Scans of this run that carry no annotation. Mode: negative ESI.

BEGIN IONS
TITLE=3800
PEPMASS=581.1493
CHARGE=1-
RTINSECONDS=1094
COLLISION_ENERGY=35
269.145 4
330.074 5
371.082 19
372.078 45
401.054 21
402.009 55
419.139 5
420.199 10
430.992 6
432.142 28
444.164 10
461.011 18
462.107 100
473.224 4
474.165 15
491.168 20
492.064 68
503.984 6
522.111 9
545.926 4
564.083 32
END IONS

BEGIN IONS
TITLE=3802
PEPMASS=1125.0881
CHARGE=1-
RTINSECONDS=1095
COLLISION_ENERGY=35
457.055 10
475.074 7
970.835 49
988.779 24
1106.830 100
END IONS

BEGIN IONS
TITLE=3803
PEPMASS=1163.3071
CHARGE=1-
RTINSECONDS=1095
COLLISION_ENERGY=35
405.072 51
429.289 60
530.298 65
636.293 60
1114.977 100
1117.264 56
END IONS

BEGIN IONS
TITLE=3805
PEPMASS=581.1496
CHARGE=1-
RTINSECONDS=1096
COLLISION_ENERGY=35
209.118 5
239.198 8
269.179 6
329.116 5
371.043 61
401.037 69
419.123 10
431.073 28
443.097 14
460.977 100
473.007 19
490.993 80
503.112 9
521.096 8
563.028 24
END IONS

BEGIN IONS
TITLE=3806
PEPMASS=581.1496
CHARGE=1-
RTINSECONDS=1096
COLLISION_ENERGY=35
209.100 4
239.154 6
240.177 4
269.066 4
270.105 6
330.149 5
371.060 23
372.117 51
401.086 25
402.114 63
419.043 7
420.091 12
431.292 11
432.112 33
444.099 15
461.134 34
462.035 100
474.154 25
491.205 24
492.006 91
504.097 11
522.194 13
564.079 33
END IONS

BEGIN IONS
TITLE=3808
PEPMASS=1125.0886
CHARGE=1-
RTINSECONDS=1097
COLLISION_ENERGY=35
457.014 10
475.045 6
970.826 50
988.819 27
1106.763 100
END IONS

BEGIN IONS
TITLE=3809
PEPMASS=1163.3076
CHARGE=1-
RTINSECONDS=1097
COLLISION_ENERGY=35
439.306 66
485.294 63
783.495 42
853.924 30
904.011 76
1001.324 51
1039.217 57
1042.649 48
1104.125 33
1105.146 100
END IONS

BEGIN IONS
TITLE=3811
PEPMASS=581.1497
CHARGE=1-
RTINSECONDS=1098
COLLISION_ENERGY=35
209.170 4
239.111 9
269.094 9
299.111 5
329.198 4
371.095 62
401.026 69
419.210 11
431.149 30
443.034 12
461.091 100
473.023 22
490.411 8
491.115 81
503.029 8
521.115 8
545.044 4
563.060 23
END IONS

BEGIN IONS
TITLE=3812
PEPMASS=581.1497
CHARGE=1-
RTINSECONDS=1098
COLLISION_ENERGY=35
239.115 5
269.190 5
329.031 5
370.996 17
372.016 42
401.023 21
402.041 63
419.225 9
420.187 9
431.122 11
432.177 29
443.339 4
444.144 12
461.003 21
462.039 96
473.222 5
474.126 17
491.876 100
504.116 12
522.177 10
546.097 5
564.127 32
END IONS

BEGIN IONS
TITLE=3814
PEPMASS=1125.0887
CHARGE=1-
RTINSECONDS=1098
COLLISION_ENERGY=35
457.096 10
475.029 8
970.775 53
988.767 30
1106.803 100
END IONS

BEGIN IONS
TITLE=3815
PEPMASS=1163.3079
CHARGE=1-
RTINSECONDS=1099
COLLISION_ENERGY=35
651.925 20
684.961 100
716.926 39
1090.801 39
1100.968 33
1119.011 64
1142.505 31
END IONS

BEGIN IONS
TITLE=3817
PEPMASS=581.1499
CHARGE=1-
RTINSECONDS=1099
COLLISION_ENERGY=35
209.165 5
239.152 8
269.166 5
299.114 6
329.045 5
371.047 57
401.161 65
419.076 12
431.111 29
443.146 16
460.971 100
473.003 17
491.056 84
503.140 8
521.176 7
562.998 26
END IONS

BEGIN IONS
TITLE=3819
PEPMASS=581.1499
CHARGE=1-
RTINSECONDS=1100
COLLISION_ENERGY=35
239.086 7
240.165 5
299.094 4
329.047 5
371.222 27
372.188 42
401.161 22
402.064 68
419.121 7
420.212 13
431.010 10
432.042 34
444.067 14
461.195 33
462.146 100
473.378 5
474.181 19
491.176 17
492.075 87
504.056 11
522.178 9
546.125 6
564.071 34
END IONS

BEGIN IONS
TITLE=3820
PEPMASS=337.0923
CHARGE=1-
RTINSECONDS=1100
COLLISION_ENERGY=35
119.136 5
163.034 100
173.161 4
191.073 7
END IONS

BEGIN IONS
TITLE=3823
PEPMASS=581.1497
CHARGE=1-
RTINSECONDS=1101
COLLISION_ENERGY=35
239.170 8
269.179 8
329.115 6
371.090 58
401.057 65
419.061 12
431.058 27
443.084 13
460.959 100
473.171 19
490.991 90
502.974 8
521.016 8
545.092 4
563.033 26
END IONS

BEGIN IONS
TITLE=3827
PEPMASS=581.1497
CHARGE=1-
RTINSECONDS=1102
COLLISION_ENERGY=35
239.201 6
269.064 5
270.221 5
371.048 21
372.188 43
401.060 18
402.060 61
419.083 7
420.191 14
431.316 12
432.139 23
444.128 13
461.006 23
462.047 100
473.967 23
491.463 33
492.108 62
504.110 12
522.177 8
546.106 5
564.170 25
END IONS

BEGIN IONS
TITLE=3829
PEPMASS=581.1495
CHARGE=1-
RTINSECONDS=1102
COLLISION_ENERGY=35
209.122 5
239.152 7
269.091 6
329.087 6
371.093 60
401.062 65
419.137 11
431.066 31
443.121 12
461.068 100
473.133 18
490.978 82
502.966 8
521.112 7
562.982 25
END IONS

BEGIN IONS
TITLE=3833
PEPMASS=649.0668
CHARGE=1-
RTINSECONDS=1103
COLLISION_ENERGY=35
453.083 5
577.087 4
605.001 44
612.948 8
630.788 100
END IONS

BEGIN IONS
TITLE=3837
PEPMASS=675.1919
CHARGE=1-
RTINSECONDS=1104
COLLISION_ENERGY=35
337.060 100
501.059 5
643.046 5
END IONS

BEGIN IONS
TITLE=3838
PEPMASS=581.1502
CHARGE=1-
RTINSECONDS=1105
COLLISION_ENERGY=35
209.096 5
239.087 7
269.211 7
299.063 5
329.179 6
371.019 56
401.051 67
419.179 10
431.061 29
443.030 11
461.042 100
473.071 17
490.948 74
503.106 9
521.163 7
563.033 23
END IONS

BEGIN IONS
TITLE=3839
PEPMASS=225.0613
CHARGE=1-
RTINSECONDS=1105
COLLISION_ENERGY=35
178.980 100
END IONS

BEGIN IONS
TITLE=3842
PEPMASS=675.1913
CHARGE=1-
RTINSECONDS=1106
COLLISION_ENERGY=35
337.080 100
500.964 5
END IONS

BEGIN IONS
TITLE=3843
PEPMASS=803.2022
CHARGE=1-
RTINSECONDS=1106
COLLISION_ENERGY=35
345.098 19
464.989 100
END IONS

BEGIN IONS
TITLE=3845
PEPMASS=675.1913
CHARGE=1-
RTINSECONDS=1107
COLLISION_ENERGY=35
192.200 4
301.269 6
327.347 20
337.067 100
338.099 4
382.137 5
500.998 48
501.996 9
584.926 5
631.055 9
642.845 13
643.680 7
645.373 5
657.560 8
666.684 5
END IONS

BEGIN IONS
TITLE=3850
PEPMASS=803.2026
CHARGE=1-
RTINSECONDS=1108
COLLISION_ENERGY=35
345.079 17
465.090 100
END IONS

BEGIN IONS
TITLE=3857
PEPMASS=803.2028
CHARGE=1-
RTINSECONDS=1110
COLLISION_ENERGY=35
345.139 18
464.469 19
465.116 100
END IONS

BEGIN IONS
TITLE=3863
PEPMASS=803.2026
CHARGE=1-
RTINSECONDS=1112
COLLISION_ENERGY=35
234.937 4
344.955 20
355.173 6
465.015 100
759.295 4
785.152 5
END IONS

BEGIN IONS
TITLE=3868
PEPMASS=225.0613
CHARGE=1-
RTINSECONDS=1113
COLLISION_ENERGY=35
178.982 100
END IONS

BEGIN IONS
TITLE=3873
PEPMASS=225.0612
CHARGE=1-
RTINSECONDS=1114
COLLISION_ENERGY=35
179.007 100
END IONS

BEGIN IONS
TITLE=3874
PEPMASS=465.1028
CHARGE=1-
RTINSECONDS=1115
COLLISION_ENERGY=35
167.113 5
235.042 4
345.028 100
375.012 10
446.980 4
END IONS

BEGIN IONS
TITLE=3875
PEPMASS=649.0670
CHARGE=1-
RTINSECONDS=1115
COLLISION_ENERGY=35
599.355 5
605.099 6
612.897 8
630.180 11
630.786 100
END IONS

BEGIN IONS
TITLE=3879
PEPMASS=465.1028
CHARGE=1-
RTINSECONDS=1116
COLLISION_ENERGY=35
167.191 5
235.106 5
345.070 100
375.022 10
447.034 5
END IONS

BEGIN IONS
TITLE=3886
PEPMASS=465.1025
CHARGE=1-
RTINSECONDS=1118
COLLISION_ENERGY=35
167.077 5
235.091 5
345.075 100
355.141 4
375.033 11
446.970 5
END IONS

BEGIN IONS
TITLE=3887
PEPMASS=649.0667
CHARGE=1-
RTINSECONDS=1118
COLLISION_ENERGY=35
599.272 21
605.082 10
612.903 7
630.827 100
END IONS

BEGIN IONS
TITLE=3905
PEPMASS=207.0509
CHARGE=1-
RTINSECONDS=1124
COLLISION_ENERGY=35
74.082 12
161.019 100
173.113 25
END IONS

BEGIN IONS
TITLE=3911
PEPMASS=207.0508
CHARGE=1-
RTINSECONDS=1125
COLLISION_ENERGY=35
74.035 12
161.073 100
163.112 5
173.140 30
END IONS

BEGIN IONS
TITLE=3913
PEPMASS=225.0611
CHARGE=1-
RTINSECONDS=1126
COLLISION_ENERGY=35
179.064 100
END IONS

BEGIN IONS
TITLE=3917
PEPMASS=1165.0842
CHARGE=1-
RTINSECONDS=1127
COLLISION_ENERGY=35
471.252 12
614.506 7
705.099 7
827.059 12
874.552 9
948.828 35
950.652 18
995.071 11
1044.786 14
1048.697 10
1070.744 42
1093.550 10
1102.710 45
1120.699 100
1132.783 26
1142.625 23
END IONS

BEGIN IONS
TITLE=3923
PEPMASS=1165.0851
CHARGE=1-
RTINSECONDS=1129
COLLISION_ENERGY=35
427.265 6
471.212 14
529.422 10
612.828 6
805.391 7
810.134 8
868.894 8
930.307 13
948.771 26
951.415 11
1043.192 12
1060.734 7
1070.842 10
1088.979 19
1102.592 42
1120.745 100
1121.475 8
1132.764 19
1141.107 7
1146.435 17
END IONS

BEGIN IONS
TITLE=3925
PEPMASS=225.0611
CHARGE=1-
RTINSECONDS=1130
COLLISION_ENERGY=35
178.971 100
END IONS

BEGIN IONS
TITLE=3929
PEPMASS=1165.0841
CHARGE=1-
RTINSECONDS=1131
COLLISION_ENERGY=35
383.173 8
395.071 11
436.035 11
436.978 21
439.295 33
470.998 23
514.144 9
913.222 10
930.938 27
933.035 19
945.195 14
948.675 34
949.306 16
951.161 26
1070.756 43
1088.261 13
1102.488 100
1103.323 14
1110.473 11
1120.682 73
1146.660 74
1147.391 8
1148.441 11
END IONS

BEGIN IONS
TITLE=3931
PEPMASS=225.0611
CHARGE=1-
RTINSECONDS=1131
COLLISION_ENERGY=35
179.028 100
END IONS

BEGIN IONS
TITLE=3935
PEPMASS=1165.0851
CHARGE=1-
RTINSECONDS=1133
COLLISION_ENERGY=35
496.764 11
884.317 5
931.193 10
948.651 44
975.432 8
984.027 6
990.721 8
994.229 15
1059.061 29
1063.807 6
1076.620 6
1101.058 8
1102.631 44
1114.717 6
1120.907 100
1133.188 8
1137.311 11
1139.278 6
1146.573 15
END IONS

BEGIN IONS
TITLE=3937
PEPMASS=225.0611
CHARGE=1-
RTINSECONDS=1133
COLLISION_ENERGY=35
179.023 100
END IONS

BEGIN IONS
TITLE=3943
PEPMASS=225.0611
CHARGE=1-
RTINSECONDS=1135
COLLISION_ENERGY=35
179.019 100
END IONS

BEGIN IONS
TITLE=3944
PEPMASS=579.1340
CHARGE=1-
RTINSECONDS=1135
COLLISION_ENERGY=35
369.104 14
399.115 22
429.192 7
459.080 45
471.114 8
489.048 100
519.063 16
561.158 14
END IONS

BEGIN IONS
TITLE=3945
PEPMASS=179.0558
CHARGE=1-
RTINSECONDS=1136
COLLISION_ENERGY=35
87.098 11
88.943 47
101.050 4
106.902 6
113.073 12
118.931 30
130.970 12
134.989 6
143.071 48
148.917 7
159.101 9
161.062 100
END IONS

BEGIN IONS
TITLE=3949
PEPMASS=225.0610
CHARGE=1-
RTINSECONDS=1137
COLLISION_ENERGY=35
179.040 100
END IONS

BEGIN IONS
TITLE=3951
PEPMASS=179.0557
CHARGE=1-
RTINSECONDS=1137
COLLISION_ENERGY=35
71.074 5
88.934 53
100.925 5
107.113 5
113.030 9
118.987 21
130.953 12
135.139 9
143.120 48
149.103 7
158.997 6
161.066 100
164.097 8
END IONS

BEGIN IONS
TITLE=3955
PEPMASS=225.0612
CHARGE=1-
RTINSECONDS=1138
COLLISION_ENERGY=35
179.067 100
END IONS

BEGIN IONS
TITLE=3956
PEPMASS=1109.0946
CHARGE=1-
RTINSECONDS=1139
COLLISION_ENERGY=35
932.900 13
934.885 26
972.791 39
1048.724 100
END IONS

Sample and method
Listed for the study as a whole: Jatropha curcas, blank sample
Instrument: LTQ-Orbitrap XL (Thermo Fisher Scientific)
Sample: isolate: KDRI2022_SE15_JC0002; dev stage: stage 2; tissue: fruit; organism: Jatropha curcas
Dataset: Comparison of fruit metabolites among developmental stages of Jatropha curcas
